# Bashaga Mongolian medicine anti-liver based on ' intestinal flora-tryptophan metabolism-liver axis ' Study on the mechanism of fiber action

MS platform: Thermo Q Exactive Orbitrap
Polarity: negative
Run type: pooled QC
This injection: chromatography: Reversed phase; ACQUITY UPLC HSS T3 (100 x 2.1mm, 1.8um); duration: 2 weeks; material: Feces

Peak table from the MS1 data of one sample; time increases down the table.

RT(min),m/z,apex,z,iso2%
6.89,551.304,6.0e4,-,-
6.89,119.946,6.0e4,-,-
6.89,499.309,5.2e4,-,-
6.89,553.320,5.1e4,-,-
6.93,128.009,3.5e5,-,-
6.93,293.212,2.9e5,-,-
6.93,699.381,2.8e5,1,-
6.93,312.226,4.1e4,-,-
6.93,101.932,4.0e4,-,-
6.93,451.307,3.5e4,-,-
6.96,222.829,5.1e5,-,-
6.96,224.826,4.9e5,-,-
6.96,461.328,3.4e5,1,-
6.96,255.822,2.3e5,-,-
6.96,226.824,1.8e5,-,-
6.96,193.910,1.2e5,-,-
6.96,265.217,1.2e5,-,-
6.96,487.343,1.1e5,1,-
6.96,247.892,9.8e4,-,-
6.96,464.278,8.8e4,-,-
6.96,225.926,8.2e4,-,-
6.96,474.263,8.1e4,-,-
6.96,475.306,6.9e4,-,-
6.96,203.798,6.7e4,-,-
6.96,479.374,6.6e4,-,-
6.96,363.255,5.5e4,-,-
6.96,579.331,4.6e4,-,-
6.96,163.846,4.3e4,-,-
6.96,251.846,4.1e4,-,-
6.96,635.416,4.1e4,-,-
6.96,263.866,3.8e4,-,-
6.96,178.923,3.7e4,-,-
6.96,218.868,3.2e4,-,-
6.96,212.987,3.0e4,-,-
7.00,422.268,3.3e5,1,-
7.00,112.998,5.9e4,-,-
7.00,221.842,5.6e4,-,-
7.00,476.776,4.3e4,-,-
7.00,341.836,3.8e4,-,-
7.00,244.897,3.7e4,-,-
7.04,457.334,3.9e5,-,-
7.04,297.827,1.3e5,-,-
7.04,450.262,1.3e5,-,-
7.04,136.909,1.1e5,-,-
7.04,543.258,9.7e4,-,-
7.04,325.854,9.2e4,-,-
7.04,487.306,9.0e4,-,-
7.04,370.839,8.9e4,-,-
7.04,326.830,7.1e4,-,-
7.04,191.931,7.1e4,-,-
7.04,557.273,5.5e4,-,-
7.04,145.941,4.8e4,-,-
7.04,373.205,4.7e4,-,-
7.04,492.771,4.3e4,-,-
7.04,189.931,3.4e4,-,-
7.04,158.978,3.4e4,-,-
7.04,396.788,2.3e4,-,-
7.07,415.281,4.0e5,1,-
7.07,392.263,3.1e5,1,-
7.07,601.247,2.8e5,-,-
7.07,618.154,1.4e5,-,-
7.07,297.733,1.3e5,-,-
7.07,501.322,1.2e5,1,-
7.07,295.736,1.1e5,-,-
7.07,320.886,8.2e4,-,-
7.07,524.308,7.2e4,-,-
7.07,299.730,6.9e4,-,-
7.07,363.221,6.7e4,-,-
7.07,527.304,5.7e4,-,-
7.07,515.774,2.8e4,-,-
7.07,197.910,2.7e4,-,-
7.11,295.228,4.7e5,1,-
7.11,489.322,1.8e5,-,-
7.11,484.273,1.8e5,-,-
7.11,455.247,1.1e5,-,-
7.11,441.301,9.9e4,-,-
7.11,237.149,9.8e4,-,-
7.11,293.249,9.0e4,-,-
7.11,526.293,5.6e4,-,-
7.11,337.239,5.1e4,-,-
7.11,525.289,4.7e4,-,-
7.11,306.869,3.7e4,-,-
7.11,192.932,3.1e4,-,-
7.11,496.336,2.8e4,-,-
7.11,232.932,2.8e4,-,-
7.11,421.797,2.7e4,-,-
7.15,540.331,4.6e5,-,-
7.15,482.252,4.1e5,1,-
7.15,521.294,1.6e5,-,-
7.15,481.263,1.1e5,-,-
7.15,489.359,5.0e4,-,-
7.15,127.869,4.7e4,-,-
7.15,232.858,3.7e4,-,-
7.15,259.878,3.3e4,-,-
7.15,148.942,2.9e4,-,-
7.15,369.843,2.9e4,-,-
7.15,209.833,2.8e4,-,-
7.15,195.901,2.7e4,-,-
7.18,537.325,9.2e4,1,-
7.18,182.896,4.3e4,-,-
